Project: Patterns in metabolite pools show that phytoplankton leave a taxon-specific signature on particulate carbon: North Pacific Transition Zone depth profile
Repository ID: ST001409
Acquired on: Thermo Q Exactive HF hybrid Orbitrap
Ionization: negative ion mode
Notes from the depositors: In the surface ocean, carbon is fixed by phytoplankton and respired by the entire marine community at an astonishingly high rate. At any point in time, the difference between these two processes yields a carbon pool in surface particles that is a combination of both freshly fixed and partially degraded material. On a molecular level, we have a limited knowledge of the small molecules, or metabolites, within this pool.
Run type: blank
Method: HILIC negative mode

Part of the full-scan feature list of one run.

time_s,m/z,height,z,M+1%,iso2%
1209,60.983,1.3e6,-,-,-
1209,60.870,6.4e5,-,-,-
1213,60.981,6.0e5,-,-,-
1215,60.870,7.6e5,-,-,-
1221,60.983,1.1e6,-,-,-
1221,222.915,5.6e5,-,-,-
1226,60.008,2.2e6,-,-,-
1227,106.040,3.5e6,-,-,-
1227,60.967,9.9e5,-,-,-
1227,61.017,7.4e5,-,-,-
1227,91.029,6.3e5,-,-,-
1227,145.051,6.0e5,-,-,-
1231,60.983,1.1e6,-,-,-
1232,60.008,2.6e6,-,-,-
1235,60.870,8.5e5,-,-,-
1240,132.056,9.3e5,-,-,-
1241,106.040,4.2e6,-,-,-
1241,109.040,1.9e6,-,-,-
1241,107.035,1.4e6,-,-,-
1241,91.029,8.8e5,-,-,-
1241,68.013,6.8e5,-,-,-
1241,145.051,6.4e5,-,-,-
1241,92.024,5.3e5,-,-,-
1247,100.985,5.1e5,-,-,-
1251,60.983,1.2e6,-,-,-
1252,62.996,7.9e6,-,-,-
1256,60.870,7.9e5,-,-,-
1260,60.983,1.2e6,-,-,-
1261,60.967,9.8e5,-,-,-
1266,60.870,8.2e5,-,-,-
1274,61.017,5.8e5,-,-,-
1275,60.967,8.6e5,-,-,-
1279,60.983,1.2e6,-,-,-
1280,90.970,1.5e6,-,-,-
1280,60.870,6.9e5,-,-,-
1283,68.013,5.2e5,-,-,-
1287,60.983,1.2e6,-,-,-
1291,83.024,1.3e6,-,-,-
1294,60.983,1.2e6,-,-,-
1297,60.967,1.1e6,-,-,-
1297,61.017,7.6e5,-,-,-
1301,106.040,4.3e6,-,-,-
1301,91.029,8.9e5,-,-,-
1301,145.051,6.8e5,-,-,-
1301,148.051,5.1e5,-,-,-
1301,163.062,5.0e5,-,-,-
1302,107.035,1.7e6,-,-,-
1302,92.024,5.4e5,-,-,-
1303,60.008,2.2e6,-,-,-
1304,162.960,5.3e5,-,-,-
1313,60.008,2.4e6,1,7,-
1315,114.935,7.5e5,-,-,-
1319,132.056,7.3e6,-,-,-
1319,107.043,3.6e6,-,-,-
1319,159.067,2.7e6,-,-,-
1319,186.078,1.2e6,-,-,-
